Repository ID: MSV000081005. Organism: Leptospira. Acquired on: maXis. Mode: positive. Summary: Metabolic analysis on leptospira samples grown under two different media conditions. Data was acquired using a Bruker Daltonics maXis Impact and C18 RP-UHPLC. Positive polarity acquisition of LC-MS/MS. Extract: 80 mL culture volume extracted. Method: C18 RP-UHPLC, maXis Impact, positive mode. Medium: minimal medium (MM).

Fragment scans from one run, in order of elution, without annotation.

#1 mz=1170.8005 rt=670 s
133.086:6 281.249:7 283.263:39 284.265:8 307.264:9 309.280:100 310.283:24 311.286:4 1167.808:5 1168.312:7 1168.812:8 1170.789:38

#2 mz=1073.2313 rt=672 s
133.088:8 281.249:7 283.265:21 307.265:33 308.267:5 309.280:100 310.283:18 1069.226:6 1069.728:9 1070.236:8 1070.732:10 1071.245:6 1071.724:8 1073.226:58

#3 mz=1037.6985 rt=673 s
133.087:7 281.248:15 283.265:24 284.267:7 307.263:16 309.280:100 310.282:18 311.291:4 1034.705:9 1035.215:13 1035.708:12 1037.704:40

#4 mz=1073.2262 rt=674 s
133.086:7 265.254:6 281.246:7 283.266:21 307.265:28 308.267:7 309.280:100 310.284:21 1069.234:6 1069.728:10 1070.239:13 1070.731:9 1071.253:6 1073.229:55

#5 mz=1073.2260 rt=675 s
133.087:8 281.248:5 283.264:24 307.264:30 308.267:6 309.280:100 310.284:29 1069.225:6 1069.725:11 1070.235:9 1070.738:7 1071.248:7 1071.721:6 1073.227:55

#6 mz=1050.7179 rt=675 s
133.085:6 281.251:7 283.265:30 284.267:6 307.265:22 309.280:100 310.283:20 311.289:5 1046.709:7 1047.214:12 1047.713:10 1048.220:10 1048.732:10 1050.712:43

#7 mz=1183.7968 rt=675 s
133.087:6 283.264:14 307.265:11 309.280:100 310.284:24 1180.301:8 1180.807:8 1181.311:6 1181.816:6 1183.797:33

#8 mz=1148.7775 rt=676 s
133.086:8 281.248:8 283.264:46 284.268:7 307.265:12 309.280:100 310.283:18 311.287:4 1145.791:4 1146.292:6 1146.791:7 1148.777:43

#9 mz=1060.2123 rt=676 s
133.086:8 265.254:5 281.249:12 283.264:31 284.265:7 307.265:22 308.267:6 309.281:100 310.284:21 1056.721:10 1057.232:13 1057.727:12 1058.234:8 1060.218:57

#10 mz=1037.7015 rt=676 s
133.086:10 281.249:13 283.265:27 284.269:6 307.263:22 309.280:100 310.283:21 311.292:7 1034.709:13 1035.210:16 1035.715:13 1037.705:43

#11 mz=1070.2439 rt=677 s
133.086:8 265.254:4 281.249:5 283.265:23 284.268:6 307.265:31 308.268:7 309.280:100 310.284:21 311.288:4 1066.710:4 1067.703:6 1068.721:13 1070.236:8

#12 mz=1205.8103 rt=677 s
133.087:6 283.265:9 307.263:9 309.280:100 310.284:22 311.287:5 353.305:4 1202.318:5 1202.823:5 1203.330:5 1203.830:7 1205.809:38

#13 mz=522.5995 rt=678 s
270.315:3 522.597:100

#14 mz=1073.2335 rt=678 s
133.086:8 281.247:6 283.265:20 307.263:30 308.266:6 309.280:100 310.284:25 1069.224:6 1069.730:14 1070.238:9 1070.743:10 1071.248:6 1071.727:7 1073.229:64

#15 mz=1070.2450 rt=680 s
133.086:6 177.112:5 281.249:6 283.263:23 307.264:30 308.266:6 309.280:100 310.283:26 311.288:5 1066.712:5 1067.218:4 1067.727:4 1068.725:14 1070.235:9

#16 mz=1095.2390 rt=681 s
133.087:8 265.254:5 281.249:5 283.264:18 307.265:25 308.266:5 309.279:100 310.282:21 1091.238:10 1091.740:18 1092.248:17 1092.751:9 1093.258:7 1095.240:64

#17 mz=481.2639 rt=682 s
479.244:27 481.261:100

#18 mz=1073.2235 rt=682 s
133.087:6 281.250:9 283.264:25 307.264:26 308.272:7 309.280:100 310.283:24 1069.226:10 1069.727:13 1070.242:10 1070.736:13 1071.239:7 1071.709:7 1073.228:67

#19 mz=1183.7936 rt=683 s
133.086:6 283.265:12 307.265:10 309.280:100 310.283:26 1180.299:6 1180.814:6 1181.308:6 1181.810:6 1183.798:38

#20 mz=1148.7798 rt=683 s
133.087:6 281.248:6 283.264:38 284.267:9 307.264:9 309.280:100 310.284:19 1146.298:6 1146.796:8 1148.778:44

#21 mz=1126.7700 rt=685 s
133.086:9 281.249:13 283.264:48 284.268:10 307.265:13 309.280:100 310.284:24 1123.275:5 1123.763:7 1124.276:8 1124.764:9 1125.252:7 1126.762:47

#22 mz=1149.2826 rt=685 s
133.088:5 177.114:4 281.248:9 283.264:39 284.268:7 307.265:11 309.280:100 310.283:22 1145.787:4 1146.299:6 1146.789:6 1147.300:5 1147.771:26 1149.279:41

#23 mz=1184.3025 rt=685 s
133.086:6 283.265:14 307.264:8 309.279:100 310.282:21 1180.306:4 1180.799:6 1181.314:6 1181.821:8 1182.318:6 1182.793:18 1184.301:45

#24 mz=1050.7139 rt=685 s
133.086:7 265.253:6 281.249:6 283.264:30 307.265:24 308.270:8 309.280:100 310.282:20 1046.710:7 1047.209:17 1047.711:12 1048.214:12 1048.722:10 1050.710:60

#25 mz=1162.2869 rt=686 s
133.087:5 283.263:17 284.268:5 307.265:10 309.280:100 310.283:20 1158.283:5 1158.791:9 1159.291:8 1159.806:4 1160.278:4 1160.776:21 1162.290:27

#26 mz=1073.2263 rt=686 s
133.087:8 281.247:6 283.264:25 307.264:29 308.270:6 309.280:100 310.283:21 1069.225:10 1069.727:12 1070.243:8 1070.733:11 1071.258:5 1071.719:7 1073.226:58

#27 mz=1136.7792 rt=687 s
133.086:6 281.249:4 283.264:30 284.269:5 307.263:14 309.280:100 310.283:18 1134.756:7 1135.268:11 1136.778:12

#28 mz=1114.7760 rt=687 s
133.085:6 177.114:6 281.248:5 283.264:42 284.268:10 307.266:18 309.279:100 310.284:19 311.289:6 1111.268:4 1111.747:6 1112.749:13 1113.255:21 1114.764:15

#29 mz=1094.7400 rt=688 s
133.086:6 281.249:8 283.265:18 307.264:21 308.271:5 309.280:100 310.284:24 311.288:6 1090.733:10 1091.240:19 1091.742:17 1092.246:20 1092.750:15 1094.741:49

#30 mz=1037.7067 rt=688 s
133.086:7 265.252:5 281.246:16 283.264:27 284.268:13 307.265:26 308.265:6 309.279:100 310.284:20 1034.704:11 1035.216:23 1035.716:18 1036.200:11 1037.701:55

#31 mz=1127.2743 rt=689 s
133.086:8 281.249:9 283.264:39 284.268:10 307.263:12 309.280:100 310.283:22 1123.776:5 1124.274:7 1124.743:6 1124.787:7 1125.279:6 1125.760:38 1127.263:40

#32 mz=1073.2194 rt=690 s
133.086:7 265.256:5 281.247:5 283.264:18 307.264:22 308.267:5 309.280:100 310.285:19 1069.227:10 1069.724:15 1070.233:14 1070.734:10 1071.238:5 1073.226:68

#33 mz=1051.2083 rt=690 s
133.086:12 281.249:8 283.264:32 307.265:33 308.265:8 309.280:100 310.281:25 1047.207:9 1047.708:12 1048.224:14 1048.729:14 1049.215:8 1049.708:11 1051.214:74

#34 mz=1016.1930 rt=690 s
133.085:6 265.253:5 281.248:13 283.264:31 307.265:19 309.280:100 310.284:25 311.292:5 1012.692:16 1013.205:24 1013.701:17 1014.177:9 1014.685:11 1016.192:54

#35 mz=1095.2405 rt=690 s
133.087:6 281.251:6 283.265:20 284.268:4 307.264:18 308.270:5 309.280:100 310.283:21 1091.241:11 1091.738:17 1092.248:22 1092.745:14 1093.255:7 1095.241:47

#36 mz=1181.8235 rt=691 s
133.086:6 283.265:9 307.265:10 309.280:100 310.283:18 1179.794:6 1180.302:7 1181.818:5

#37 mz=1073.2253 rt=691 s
133.086:7 265.253:6 281.250:9 283.265:16 307.264:25 308.268:6 309.280:100 310.284:21 1069.220:8 1069.720:16 1070.236:13 1070.739:11 1071.242:10 1073.226:72

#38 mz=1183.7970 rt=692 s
133.087:6 283.264:9 307.264:8 309.280:100 310.284:25 1180.305:6 1180.809:6 1181.312:5 1181.824:6 1183.797:42

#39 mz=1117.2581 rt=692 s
133.087:9 265.253:5 281.248:6 283.264:29 284.269:6 307.265:16 309.280:100 310.283:17 1113.252:9 1113.758:27 1114.259:23 1114.760:15 1115.260:13 1117.254:41

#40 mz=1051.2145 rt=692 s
133.086:6 281.249:11 283.265:32 307.264:27 308.269:5 309.279:100 310.285:16 1047.213:12 1047.718:19 1048.221:12 1048.717:10 1049.218:5 1049.713:8 1051.211:79

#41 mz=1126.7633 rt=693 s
133.086:7 281.249:9 283.265:49 284.267:6 307.264:11 309.280:100 310.283:18 1123.756:5 1124.277:5 1124.771:6 1125.254:6 1126.762:50

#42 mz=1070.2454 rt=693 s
89.061:4 133.087:6 177.116:4 265.253:5 281.251:8 283.264:20 284.269:7 307.264:33 308.267:8 309.280:100 310.283:24 1068.214:5 1068.722:15 1070.233:12

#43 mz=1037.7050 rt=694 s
133.088:6 177.114:5 281.249:13 282.252:5 283.266:31 307.265:25 308.272:5 309.280:100 310.285:18 1034.718:18 1035.211:10 1035.705:14 1036.200:11 1037.702:63

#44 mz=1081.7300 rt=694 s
95.086:6 133.086:10 281.248:15 283.265:49 284.271:8 307.265:19 309.280:100 310.285:24 353.307:5 1078.735:8 1079.247:6 1079.736:9 1080.208:7 1081.733:40

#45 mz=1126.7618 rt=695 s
133.086:7 177.114:5 281.247:8 283.264:45 284.270:10 307.265:11 309.280:100 310.284:28 1123.766:6 1124.280:6 1124.777:7 1125.245:5 1126.760:51

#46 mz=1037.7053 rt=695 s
133.087:4 281.250:11 283.264:35 284.267:6 307.266:22 308.267:7 309.280:100 310.284:17 1034.206:4 1034.712:15 1035.215:21 1035.710:16 1037.701:45

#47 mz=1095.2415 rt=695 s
133.087:6 281.248:8 283.264:22 307.263:24 308.270:6 309.280:100 310.284:23 1091.238:8 1091.741:25 1092.243:21 1092.750:11 1093.247:10 1093.737:10 1095.240:48

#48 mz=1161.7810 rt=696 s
133.087:4 283.265:14 307.265:12 309.280:100 310.283:26 1157.781:4 1158.286:10 1158.789:10 1159.293:7 1159.794:7 1161.783:41

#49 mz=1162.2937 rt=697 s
133.087:5 265.255:6 283.265:17 307.264:10 309.280:100 310.283:22 1158.292:4 1158.790:9 1159.301:7 1159.801:6 1160.301:5 1160.778:26 1162.284:43

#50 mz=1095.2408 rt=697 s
133.088:5 281.249:8 283.265:24 284.267:6 307.262:20 309.279:100 310.284:19 311.290:5 1091.237:10 1091.739:26 1092.246:21 1092.747:12 1093.251:8 1095.242:46

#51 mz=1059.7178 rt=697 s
133.085:10 265.253:4 281.251:14 283.263:34 284.267:5 307.264:25 309.280:100 310.285:19 311.287:4 1056.209:4 1056.725:13 1057.220:14 1057.722:13 1059.719:43

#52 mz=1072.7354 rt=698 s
133.087:9 265.253:7 281.251:7 283.265:21 307.265:31 308.268:9 309.279:100 310.284:18 1068.721:11 1069.220:19 1069.728:23 1070.234:16 1070.741:13 1072.725:60

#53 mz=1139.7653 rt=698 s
133.086:5 281.249:4 283.265:21 307.264:14 308.269:4 309.279:100 310.284:20 1135.765:8 1136.270:17 1136.771:11 1137.282:10 1137.784:8 1139.769:37

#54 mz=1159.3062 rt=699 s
133.086:5 283.265:15 307.265:12 309.280:100 310.283:24 311.287:4 1156.774:5 1157.781:10 1159.303:5

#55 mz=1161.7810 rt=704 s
133.087:5 265.254:5 283.263:13 307.265:10 309.280:100 310.283:22 1157.785:5 1158.285:9 1158.792:7 1159.306:6 1159.802:6 1161.784:50

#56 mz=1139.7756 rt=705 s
133.087:6 283.266:17 284.267:4 307.264:9 309.280:100 310.283:19 1135.769:7 1136.271:16 1136.776:13 1137.281:12 1137.772:5 1139.772:43

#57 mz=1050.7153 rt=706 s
177.113:7 281.246:10 283.266:20 284.265:7 307.264:36 308.268:8 309.280:100 310.285:24 1046.718:12 1047.209:23 1047.723:17 1048.223:11 1048.725:10 1050.709:82

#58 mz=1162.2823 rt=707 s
283.264:13 307.263:12 309.280:100 310.284:21 1158.281:4 1158.788:9 1159.302:8 1159.792:7 1160.300:6 1160.779:28 1162.286:54

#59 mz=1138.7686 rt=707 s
133.087:5 265.252:4 283.265:21 307.264:11 309.280:100 310.284:21 1135.273:7 1135.773:11 1136.269:12 1136.771:12 1138.764:25

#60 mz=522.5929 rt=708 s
270.318:4 522.596:100

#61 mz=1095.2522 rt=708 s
89.059:4 133.088:7 281.247:5 283.265:30 307.265:17 309.280:100 310.283:20 1091.237:11 1091.741:28 1092.245:30 1092.752:19 1093.259:11 1093.734:13 1095.243:47

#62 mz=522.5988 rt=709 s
522.596:100

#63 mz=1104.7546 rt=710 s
177.114:5 281.251:8 283.264:39 284.269:7 307.266:12 309.280:100 310.283:17 1101.252:4 1101.725:5 1102.275:8 1102.733:5 1102.781:6 1103.233:9 1104.749:51

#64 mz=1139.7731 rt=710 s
133.086:7 283.265:16 307.263:11 309.280:100 310.284:24 1135.768:7 1136.273:16 1136.776:9 1137.296:8 1137.796:6 1139.770:41

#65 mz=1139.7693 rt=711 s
133.087:5 283.264:19 307.264:11 309.280:100 310.283:20 1135.777:5 1136.272:13 1136.777:9 1137.280:6 1137.768:6 1139.771:43

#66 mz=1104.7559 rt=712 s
281.249:7 283.264:44 284.265:8 307.263:13 309.280:100 310.282:25 1101.254:5 1102.255:7 1102.746:6 1103.237:5 1104.747:58

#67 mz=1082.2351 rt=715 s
133.087:7 265.253:5 281.249:12 283.265:43 284.266:9 307.263:13 309.280:100 310.283:24 311.288:5 1079.241:8 1079.735:10 1080.248:7 1080.721:9 1082.234:52

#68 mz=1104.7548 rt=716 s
133.087:4 281.249:7 283.265:42 284.267:10 307.263:10 309.279:100 310.284:28 1101.723:5 1102.253:6 1102.755:7 1103.238:5 1104.749:70

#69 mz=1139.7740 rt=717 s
133.086:4 283.264:15 307.265:9 309.279:100 310.283:21 1136.268:11 1136.777:7 1137.282:6 1137.793:7 1139.770:43

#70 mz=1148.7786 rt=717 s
133.086:6 281.251:4 283.264:35 284.268:8 307.264:7 309.280:100 310.283:19 1146.294:6 1146.799:6 1147.269:5 1148.776:49

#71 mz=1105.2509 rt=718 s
89.059:4 133.087:6 281.250:5 283.265:38 284.267:8 307.265:12 309.280:100 310.284:23 1101.769:6 1102.255:5 1102.765:7 1103.253:6 1103.742:40 1105.251:57

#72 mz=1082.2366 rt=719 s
133.086:5 265.253:5 281.248:11 283.264:45 284.267:10 307.265:13 309.280:100 310.283:26 1079.249:5 1079.741:5 1080.208:4 1080.254:8 1082.233:56

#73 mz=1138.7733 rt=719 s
133.087:5 283.264:12 307.264:10 309.280:100 310.283:21 1135.772:8 1136.276:8 1136.779:8 1138.765:20

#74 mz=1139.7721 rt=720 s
133.086:4 283.265:13 307.264:8 309.280:100 310.283:23 1136.274:10 1136.775:7 1137.286:8 1137.792:7 1139.769:43

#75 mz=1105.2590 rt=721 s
133.087:4 281.249:6 283.265:38 284.266:7 307.264:11 308.267:4 309.280:100 310.282:23 1101.757:4 1102.263:5 1102.757:7 1103.245:5 1103.745:32 1105.253:51

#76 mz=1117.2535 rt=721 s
133.086:5 283.264:19 284.268:5 307.264:11 309.279:100 310.283:23 1113.759:11 1114.263:17 1114.766:10 1115.267:9 1117.253:33

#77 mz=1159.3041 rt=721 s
133.087:5 283.263:9 307.262:9 309.280:100 310.283:24 1157.783:7 1159.302:7

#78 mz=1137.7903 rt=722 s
133.087:5 283.264:12 307.264:11 309.280:100 310.283:23 1135.769:7 1136.275:10 1137.788:6

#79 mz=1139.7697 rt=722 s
133.086:7 283.264:14 307.265:10 309.280:100 310.282:21 1136.276:9 1136.777:7 1137.293:7 1137.796:5 1139.770:46

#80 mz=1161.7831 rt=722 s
133.088:5 283.264:9 307.264:8 309.280:100 310.283:22 1158.285:7 1158.793:6 1159.305:8 1159.800:9 1161.783:51

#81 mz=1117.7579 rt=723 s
133.086:4 265.254:4 283.264:17 284.269:4 307.265:12 309.280:100 310.284:21 1113.751:6 1114.261:14 1114.766:10 1115.269:8 1115.775:4 1117.756:40

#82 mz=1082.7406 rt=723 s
133.086:7 281.249:11 283.265:40 284.268:11 307.263:14 309.280:100 310.284:20 1079.245:7 1079.733:6 1080.240:7 1080.715:7 1080.749:8 1081.226:6 1082.735:59

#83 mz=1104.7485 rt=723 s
133.086:7 265.254:5 281.249:6 283.264:42 284.266:8 307.264:14 309.279:100 310.283:25 1102.264:7 1102.770:7 1104.750:54

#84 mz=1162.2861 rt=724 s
133.087:4 283.264:11 307.264:8 309.280:100 310.284:24 1158.280:4 1158.792:5 1159.300:8 1159.798:6 1160.311:5 1160.777:20 1162.287:45

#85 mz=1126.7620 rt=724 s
133.086:5 281.247:5 283.264:36 284.268:6 307.264:10 309.280:100 310.284:22 1124.282:6 1124.785:6 1126.763:49

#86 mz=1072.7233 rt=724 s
133.086:6 265.255:4 281.246:6 283.265:28 284.267:5 307.264:17 309.279:100 310.283:21 1068.719:9 1069.223:18 1069.727:26 1070.233:25 1070.732:19 1072.726:40

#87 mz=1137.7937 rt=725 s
133.087:5 265.253:4 283.264:11 307.264:11 309.280:100 310.282:20 1135.763:7 1136.277:11 1137.790:6

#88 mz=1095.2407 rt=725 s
133.086:4 281.248:5 283.264:25 284.268:4 307.264:13 309.279:100 310.283:21 1091.235:4 1091.741:17 1092.243:17 1092.748:15 1093.254:9 1095.238:35

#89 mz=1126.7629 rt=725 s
133.086:7 281.250:4 283.264:38 284.267:9 307.263:8 309.280:100 310.283:22 1124.278:7 1124.783:7 1126.763:46

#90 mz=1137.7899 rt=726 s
133.087:6 283.263:10 307.264:10 309.280:100 310.283:21 1135.769:5 1136.275:8 1137.790:5

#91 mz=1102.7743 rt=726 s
133.087:7 265.254:4 281.247:6 283.264:42 284.267:8 307.264:12 309.280:100 310.283:24 1101.263:4 1102.777:8
